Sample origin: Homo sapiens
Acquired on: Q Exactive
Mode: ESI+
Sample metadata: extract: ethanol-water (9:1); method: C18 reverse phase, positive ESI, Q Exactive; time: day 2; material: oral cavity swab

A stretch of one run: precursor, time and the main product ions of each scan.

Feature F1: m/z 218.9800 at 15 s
masses <- c(80.9481, 82.9451, 87.0442, 90.9767, 129.0034, 147.0138, 159.0142, 190.9896, 191.9898, 194.9723, 200.9728, 201.9736, 218.9838)
heights <- c(6, 79, 3, 27, 5, 9, 3, 12, 4, 4, 15, 5, 100)

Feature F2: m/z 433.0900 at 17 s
masses <- c(62.9821, 80.9480, 82.9451, 96.9218, 98.9189, 104.9924, 135.0029, 138.9067, 140.9033, 147.0030, 177.0143, 195.0250, 196.8651, 198.8621, 198.9178, 200.8595, 203.0526, 207.0246, 235.0067, 252.8014, 253.0138, 256.8206, 267.0449, 268.0488, 313.0372, 314.0391, 365.1057, 366.1089)
heights <- c(6, 100, 50, 10, 5, 9, 9, 7, 5, 13, 6, 6, 9, 12, 4, 4, 17, 13, 4, 5, 8, 6, 70, 5, 17, 5, 76, 11)

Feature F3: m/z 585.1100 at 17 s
masses <- c(80.9480, 82.9451, 96.9219, 107.9668, 112.8957, 114.8932, 169.9863, 203.0531, 207.9726, 347.0933, 365.1046, 527.1576, 528.1626)
heights <- c(42, 8, 8, 6, 13, 6, 14, 7, 9, 7, 25, 100, 22)

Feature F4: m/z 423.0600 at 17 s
masses <- c(80.9480, 203.0524, 267.0452, 365.1056, 366.1087)
heights <- c(100, 6, 5, 83, 13)

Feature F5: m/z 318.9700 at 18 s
masses <- c(80.9480, 138.9065, 156.9047, 198.9152, 203.0526, 204.0560, 210.9150)
heights <- c(60, 7, 6, 6, 100, 8, 8)

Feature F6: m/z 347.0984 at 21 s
masses <- c(124.0368, 129.0522, 136.0619, 167.0428, 168.0459, 203.0525, 204.0559, 231.0838, 257.0300, 347.0949)
heights <- c(4, 2, 8, 81, 6, 76, 7, 5, 5, 100)

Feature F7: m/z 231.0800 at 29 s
masses <- c(84.9598, 88.9684, 90.9476, 99.0440, 111.9846, 131.9953, 141.9798, 144.9947, 159.0328, 161.0487, 168.0110, 170.9960, 171.0628, 172.0658, 173.0121, 179.0588, 189.0072, 189.0433, 191.0222, 197.0820, 207.0183, 207.0535, 208.9567)
heights <- c(16, 8, 3, 10, 6, 7, 11, 7, 7, 6, 22, 4, 100, 9, 21, 6, 23, 19, 18, 5, 11, 8, 9)

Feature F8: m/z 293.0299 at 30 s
masses <- c(71.0490, 95.0490, 99.0441, 111.0440, 122.0599, 161.0190, 162.0221, 168.0105, 173.0121, 177.0336, 189.0421, 191.0230, 194.9940, 195.9962, 211.1333, 213.0043, 229.0652, 229.9883, 241.1072, 257.0583, 293.0307)
heights <- c(3, 3, 13, 3, 13, 22, 4, 4, 13, 7, 5, 6, 100, 5, 4, 26, 4, 7, 3, 5, 65)

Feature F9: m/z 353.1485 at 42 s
masses <- c(133.0171, 140.0682, 189.0436, 191.0591, 209.0692, 219.0541, 220.0571, 237.0648, 307.1415)
heights <- c(3, 6, 8, 42, 10, 100, 8, 11, 16)

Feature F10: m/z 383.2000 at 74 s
masses <- c(97.0286, 140.0684, 157.0497, 181.0838, 225.1099, 226.1136)
heights <- c(5, 13, 15, 36, 100, 10)

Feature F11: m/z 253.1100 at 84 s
masses <- c(87.0441, 193.0835, 194.0870, 229.0386)
heights <- c(7, 100, 12, 11)

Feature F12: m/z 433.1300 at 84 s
masses <- c(155.9227, 181.0495, 182.0529, 221.0786, 282.0305)
heights <- c(4, 100, 6, 6, 4)

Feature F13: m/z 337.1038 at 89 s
masses <- c(59.9161, 61.0499, 95.0854, 184.1695, 234.0877, 238.8289, 337.1032)
heights <- c(1, 1, 1, 18, 1, 1, 100)

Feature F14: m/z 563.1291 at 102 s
masses <- c(98.9754, 116.9859, 124.9911, 128.9858, 143.0015, 158.9966, 161.0122, 167.0703, 170.9965, 177.0072, 185.0128, 189.0072, 201.0065, 217.0858, 219.0175, 231.1014, 237.0281, 249.1121, 259.0478, 283.0477, 295.0490, 301.0582, 313.0595, 403.0918, 427.0899, 517.1227, 518.1233, 563.1277)
heights <- c(31, 8, 13, 15, 20, 65, 16, 56, 18, 36, 32, 26, 25, 19, 72, 17, 45, 17, 16, 7, 29, 16, 24, 27, 28, 100, 18, 7)

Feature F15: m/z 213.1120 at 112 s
masses <- c(69.0338, 81.0702, 85.0650, 93.0700, 95.0492, 95.0854, 97.0649, 99.0441, 107.0855, 109.0648, 109.1012, 111.0441, 121.1011, 123.0805, 125.0598, 125.0961, 131.0856, 133.1016, 135.0805, 137.0960, 149.0963, 150.0628, 153.0912, 159.0801, 167.0698, 167.1066, 177.0911, 195.1035)
heights <- c(26, 18, 18, 31, 22, 21, 22, 82, 40, 36, 18, 16, 23, 16, 51, 25, 32, 21, 38, 31, 54, 22, 100, 31, 18, 35, 77, 45)

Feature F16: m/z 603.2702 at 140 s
masses <- c(85.0649, 227.0589, 245.0696, 246.0734, 263.0801, 264.0827, 307.1505, 415.1640, 416.1675)
heights <- c(5, 15, 87, 8, 45, 3, 3, 100, 20)

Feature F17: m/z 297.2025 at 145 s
masses <- c(71.0495, 81.0701, 93.0699, 95.0855, 99.0441, 99.0805, 105.0700, 107.0856, 109.0648, 119.0855, 121.1013, 123.0804, 125.0598, 125.0962, 127.0755, 133.1011, 135.0805, 153.0910, 157.1012, 159.1167, 161.1326, 175.1116, 193.1224, 201.1277, 232.9283, 243.1743, 261.1848, 279.1952)
heights <- c(49, 53, 67, 100, 66, 65, 43, 40, 42, 40, 54, 51, 73, 56, 46, 65, 63, 69, 40, 38, 74, 94, 72, 48, 55, 38, 89, 47)

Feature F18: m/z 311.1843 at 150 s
masses <- c(71.0495, 81.0701, 93.0699, 95.0856, 99.0441, 99.0805, 107.0856, 109.0649, 109.1014, 111.0805, 119.0856, 121.1011, 123.0805, 125.0598, 125.0961, 127.0753, 127.1117, 133.1012, 137.0961, 147.1170, 149.0962, 153.0911, 155.1067, 225.1124, 240.1598, 275.2003, 293.1741, 311.1822)
heights <- c(40, 30, 36, 41, 54, 25, 51, 28, 28, 30, 30, 27, 46, 38, 65, 35, 56, 27, 25, 25, 26, 26, 34, 37, 25, 26, 45, 100)

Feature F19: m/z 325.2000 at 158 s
masses <- c(71.0494, 81.0702, 93.0699, 95.0493, 95.0855, 97.0650, 99.0441, 101.0598, 107.0854, 109.0649, 109.1015, 111.0804, 119.0858, 121.0648, 123.0803, 125.0598, 125.0961, 127.0753, 133.1011, 135.0799, 137.0963, 149.0962, 165.0910, 183.1015, 265.1040, 289.1796, 307.1895, 325.1986)
heights <- c(21, 15, 16, 14, 19, 12, 28, 55, 17, 18, 12, 15, 14, 14, 33, 12, 13, 12, 13, 12, 17, 18, 17, 22, 19, 20, 21, 100)

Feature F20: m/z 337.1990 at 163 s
masses <- c(59.0496, 71.0493, 85.0648, 93.0697, 95.0854, 97.0649, 99.0440, 101.0595, 105.0699, 107.0857, 109.0645, 109.1011, 111.0805, 123.0803, 125.0959, 127.0748, 127.1114, 133.1006, 135.0801, 139.0752, 143.1064, 145.1013, 149.0959, 151.0755, 153.0907, 191.1062, 319.1889, 337.1978)
heights <- c(1, 3, 3, 3, 3, 2, 3, 1, 1, 4, 4, 1, 1, 4, 4, 2, 2, 2, 3, 1, 3, 2, 3, 2, 2, 3, 3, 100)

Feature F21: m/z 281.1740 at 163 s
masses <- c(59.0496, 71.0494, 95.0492, 95.0855, 101.0597, 107.0857, 109.0648, 123.0803, 127.1117, 135.0807, 137.0598, 147.0441, 151.1118, 155.1067, 159.0805, 163.0754, 165.0912, 177.0908, 179.1064, 183.1016, 195.1015, 203.1066, 221.1174, 222.1208, 245.1537, 263.1278, 263.1640, 281.1723)
heights <- c(21, 13, 36, 14, 25, 11, 11, 17, 32, 13, 18, 100, 10, 19, 10, 13, 25, 18, 13, 17, 13, 21, 69, 11, 14, 20, 14, 53)

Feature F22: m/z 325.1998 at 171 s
masses <- c(71.0495, 81.0700, 83.0493, 93.0700, 95.0491, 95.0855, 97.0650, 99.0441, 99.0805, 107.0856, 109.0649, 109.1013, 111.0801, 119.0854, 121.0648, 123.0804, 125.0959, 127.0753, 135.0807, 137.0960, 142.0614, 149.0964, 156.0114, 165.0911, 219.1018, 289.1796, 307.1895, 325.1989)
heights <- c(23, 28, 19, 28, 20, 30, 24, 48, 22, 26, 37, 26, 21, 23, 36, 33, 25, 20, 22, 25, 19, 18, 48, 19, 43, 35, 35, 100)

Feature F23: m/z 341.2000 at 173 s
masses <- c(71.0494, 81.0699, 93.0700, 95.0491, 95.0856, 97.0645, 99.0441, 107.0858, 109.0651, 109.1012, 111.0806, 123.0803, 125.0963, 135.0804, 137.0961, 139.0753, 149.0601, 149.0960, 153.0911, 163.0756, 167.1067, 197.0122, 289.1786, 295.0472, 305.1735, 307.1528, 307.1900, 323.0798)
heights <- c(47, 50, 53, 59, 65, 45, 100, 54, 54, 36, 41, 50, 63, 77, 39, 36, 42, 49, 76, 40, 36, 71, 38, 45, 55, 38, 51, 39)

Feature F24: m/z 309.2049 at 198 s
masses <- c(69.0703, 71.0494, 71.0858, 81.0702, 93.0700, 95.0491, 95.0854, 97.0649, 99.0441, 99.0806, 105.0335, 105.0701, 107.0855, 109.0648, 109.1011, 119.0856, 121.1011, 123.0805, 125.0961, 133.1010, 143.0700, 149.0599, 163.1109, 165.0914, 193.1221, 273.1847, 291.1947, 309.2031)
heights <- c(14, 27, 15, 18, 18, 13, 19, 12, 80, 14, 18, 12, 19, 14, 12, 12, 15, 20, 14, 13, 12, 31, 14, 13, 19, 23, 57, 100)

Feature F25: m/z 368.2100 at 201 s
masses <- c(59.0496, 81.0699, 93.0698, 95.0856, 99.0441, 99.0804, 107.0854, 109.0646, 109.1013, 119.0859, 121.1011, 123.0801, 125.0959, 133.1009, 135.0803, 145.1007, 147.1169, 149.0597, 149.0956, 151.1117, 163.1115, 179.1065, 195.0996, 267.1595, 315.1956, 333.2066, 351.2168, 368.2092)
heights <- c(65, 69, 61, 72, 62, 38, 50, 39, 75, 50, 50, 43, 56, 40, 38, 37, 37, 84, 36, 48, 42, 44, 100, 36, 36, 68, 42, 53)

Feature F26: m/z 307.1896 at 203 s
masses <- c(57.0704, 67.0546, 81.0699, 85.0650, 93.0700, 95.0857, 97.0650, 99.0804, 105.0004, 105.0336, 107.0856, 109.0648, 109.1012, 123.0805, 125.0959, 135.0807, 137.0957, 149.0599, 149.0961, 163.0754, 163.1117, 171.1016, 191.1072, 205.1224, 271.1682, 289.1793, 290.1824, 307.1877)
heights <- c(16, 23, 15, 14, 13, 14, 13, 14, 18, 14, 22, 13, 34, 13, 17, 14, 15, 13, 15, 61, 18, 15, 19, 74, 12, 100, 22, 71)

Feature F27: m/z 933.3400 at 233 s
masses <- c(105.0335, 149.0598, 150.0630, 179.0016, 197.0123, 205.0171, 215.0229, 223.0279, 241.0376, 249.0439, 267.0540, 285.0643, 327.0536, 328.0576, 345.0637, 347.0109, 371.0806, 372.0848, 389.0907, 451.0371, 452.0419, 469.0475, 470.0500, 619.2256, 620.2286)
heights <- c(11, 54, 3, 11, 51, 4, 16, 10, 4, 5, 46, 11, 21, 3, 6, 5, 44, 6, 5, 55, 9, 29, 4, 100, 30)

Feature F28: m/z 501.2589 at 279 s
masses <- c(57.0704, 71.0858, 87.0440, 89.0598, 158.9819, 215.0445, 216.0481, 269.0552, 271.0703, 287.0653, 289.0823, 297.0500, 315.0600, 327.1329, 343.1286, 345.1443, 371.1234, 372.1266, 389.1331, 399.1911, 400.1960, 401.2069, 402.2106, 427.1862, 428.1901, 445.1964, 446.2005, 501.2593)
heights <- c(1, 1, 1, 1, 2, 22, 1, 2, 2, 1, 1, 1, 1, 2, 4, 2, 7, 1, 2, 9, 2, 4, 1, 8, 2, 12, 3, 100)

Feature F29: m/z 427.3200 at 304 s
masses <- c(57.0702, 67.0545, 69.0700, 71.0857, 81.0703, 83.0854, 93.0695, 95.0855, 107.0851, 109.1009, 121.1007, 123.1167, 133.1006, 137.1320, 147.1164, 175.1110, 185.1320, 243.1730, 273.2201, 301.1389, 325.2518, 339.2682, 340.2762, 341.2781, 381.3151, 382.3189, 409.3084, 427.3159)
heights <- c(7, 3, 9, 7, 12, 6, 7, 15, 6, 11, 6, 5, 6, 3, 3, 7, 5, 8, 5, 6, 6, 10, 21, 7, 46, 14, 7, 100)

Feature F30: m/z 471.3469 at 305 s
masses <- c(57.0704, 64.9778, 69.0703, 71.0859, 81.0701, 95.0857, 107.0855, 109.1014, 119.0857, 121.1011, 123.1170, 133.1009, 135.1170, 137.1326, 147.1169, 161.1326, 191.1797, 339.2678, 340.2743, 369.3172, 381.3170, 383.3309, 411.3252, 412.3293, 427.3202, 453.3334, 454.3398, 471.3441)
heights <- c(6, 5, 11, 6, 12, 26, 14, 21, 10, 13, 13, 9, 15, 5, 15, 29, 19, 15, 6, 20, 6, 13, 66, 20, 20, 20, 5, 100)

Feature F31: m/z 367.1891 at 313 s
masses <- c(57.0703, 69.0703, 90.9767, 109.1016, 142.9387, 162.9983, 184.8891, 349.3132, 367.1894)
heights <- c(3, 3, 10, 4, 92, 8, 7, 4, 100)

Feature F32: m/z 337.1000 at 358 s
masses <- c(57.0340, 71.0564, 71.0860, 89.0597, 95.0858, 116.8743, 151.0973, 243.9339, 257.1743, 337.1046)
heights <- c(4, 4, 4, 6, 4, 3, 4, 4, 4, 100)

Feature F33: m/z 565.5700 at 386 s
masses <- c(57.0339, 59.0496, 117.0908, 281.2949, 282.2779, 282.3052, 283.2825, 299.3055, 309.3243, 310.3089, 311.3116, 321.0484, 327.3374, 328.3378, 534.0473, 565.5668)
heights <- c(4, 33, 4, 28, 91, 5, 15, 20, 36, 100, 16, 3, 23, 4, 4, 7)

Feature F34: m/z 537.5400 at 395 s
masses <- c(64.9777, 90.9767, 147.0136, 281.2946, 282.2783, 283.2828, 299.0615, 299.3056)
heights <- c(5, 6, 4, 35, 100, 18, 6, 27)

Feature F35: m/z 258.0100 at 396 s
masses <- c(80.9479, 87.9771, 90.9766, 104.0083, 105.0036, 147.0141, 148.0096, 190.0199)
heights <- c(6, 100, 10, 71, 10, 18, 4, 23)

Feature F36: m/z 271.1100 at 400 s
masses <- c(64.9778, 90.9767, 104.0077, 121.9577, 124.0862, 133.9826, 135.0031, 136.0066, 148.0873, 149.0711, 162.9977, 184.8887, 189.1124, 206.9107, 230.0901, 230.1403, 231.0855, 231.1236)
heights <- c(5, 15, 4, 3, 6, 6, 41, 4, 11, 6, 41, 19, 5, 3, 4, 100, 4, 38)

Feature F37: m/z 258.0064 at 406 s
masses <- c(62.9823, 80.9481, 87.9771, 90.9767, 104.0083, 105.0039, 120.9872, 147.0142, 148.0094, 155.9643, 190.0199)
heights <- c(3, 10, 100, 9, 72, 8, 3, 20, 5, 5, 23)

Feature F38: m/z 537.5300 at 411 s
masses <- c(64.9779, 90.9767, 167.0554, 281.2956, 282.2784, 283.2839, 299.0602, 299.3052)
heights <- c(6, 14, 4, 34, 100, 20, 5, 25)

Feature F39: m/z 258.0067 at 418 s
masses <- c(80.9480, 87.9771, 90.9769, 104.0083, 105.0037, 147.0142, 148.0093, 155.9643, 190.0200)
heights <- c(17, 100, 9, 69, 11, 14, 4, 4, 22)

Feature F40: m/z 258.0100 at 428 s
masses <- c(80.9480, 87.9770, 90.9767, 104.0082, 105.0037, 120.9873, 147.0141, 148.0084, 190.0199)
heights <- c(12, 100, 9, 67, 11, 3, 19, 5, 22)

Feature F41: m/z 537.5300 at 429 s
masses <- c(64.9779, 87.9771, 90.9768, 104.0083, 162.9980, 278.2666, 281.2948, 282.2783, 283.2814, 299.0594, 299.3044, 399.8435, 537.5324)
heights <- c(6, 5, 6, 7, 4, 3, 33, 100, 20, 6, 25, 3, 5)

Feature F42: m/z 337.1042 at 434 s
masses <- c(64.9778, 90.9767, 132.9865, 158.9640, 172.0872, 184.8891, 226.9513, 296.1480, 337.1043)
heights <- c(1, 16, 1, 9, 1, 1, 5, 1, 100)

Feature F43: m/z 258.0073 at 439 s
masses <- c(80.9480, 87.9771, 90.9766, 104.0083, 105.0036, 120.9872, 147.0142, 148.0093, 155.9641, 190.0199)
heights <- c(10, 100, 8, 74, 10, 4, 18, 5, 3, 26)

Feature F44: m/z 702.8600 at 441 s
masses <- c(59.0497, 64.9778, 90.9767, 158.9642, 226.9517, 226.9736, 294.9378, 362.9265)
heights <- c(9, 3, 51, 59, 100, 4, 3, 13)

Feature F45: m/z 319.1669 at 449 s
masses <- c(64.9779, 82.0605, 82.9451, 87.9771, 90.9764, 95.9234, 181.9497, 182.8952, 184.8892, 234.0053, 319.1664)
heights <- c(3, 1, 14, 2, 2, 2, 2, 2, 18, 2, 100)

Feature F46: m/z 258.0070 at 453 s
masses <- c(80.9481, 87.9771, 90.9769, 104.0083, 105.0036, 120.9873, 147.0139, 148.0092, 190.0199)
heights <- c(7, 100, 7, 71, 10, 4, 18, 6, 24)

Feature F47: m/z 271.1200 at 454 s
masses <- c(90.9765, 124.0867, 135.0030, 148.0867, 149.0709, 162.9979, 184.8887, 225.1094, 230.1401, 231.1245, 254.2480)
heights <- c(10, 10, 53, 3, 9, 33, 9, 3, 100, 41, 3)

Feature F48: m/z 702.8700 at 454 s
masses <- c(90.9767, 158.9643, 226.9518, 362.9287)
heights <- c(48, 59, 100, 15)

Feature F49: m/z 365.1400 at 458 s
masses <- c(64.9778, 90.9767, 91.9799, 92.9806, 158.9644, 159.9676, 160.9682, 161.0187, 162.9980, 226.9516, 227.9545, 365.1360)
heights <- c(3, 56, 9, 2, 17, 3, 3, 3, 2, 3, 3, 100)

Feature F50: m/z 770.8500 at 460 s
masses <- c(90.9767, 158.9642, 226.9517, 227.9540, 362.9263, 430.9125)
heights <- c(45, 49, 100, 4, 18, 6)

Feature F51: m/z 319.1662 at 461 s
masses <- c(80.9481, 82.9451, 90.9767, 107.0604, 182.8948, 184.8889, 213.1136, 221.9205, 237.1136, 249.9154, 252.8774, 278.1398, 319.1663)
heights <- c(1, 2, 7, 1, 2, 14, 2, 1, 1, 1, 1, 1, 100)

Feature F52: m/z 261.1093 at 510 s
masses <- c(52.9689, 57.0703, 84.9598, 90.9767, 104.9559, 117.8511, 219.8987, 237.9085, 255.9197, 261.1082)
heights <- c(3, 7, 21, 20, 4, 4, 10, 74, 8, 100)

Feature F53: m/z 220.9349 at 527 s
masses <- c(58.0656, 90.9767, 119.0493, 163.0391, 178.1229)
heights <- c(21, 100, 24, 9, 30)

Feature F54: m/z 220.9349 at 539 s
masses <- c(58.0657, 87.0440, 90.9767, 91.0543, 119.0491, 163.0392, 174.9854, 178.1226)
heights <- c(18, 3, 100, 3, 25, 8, 3, 28)
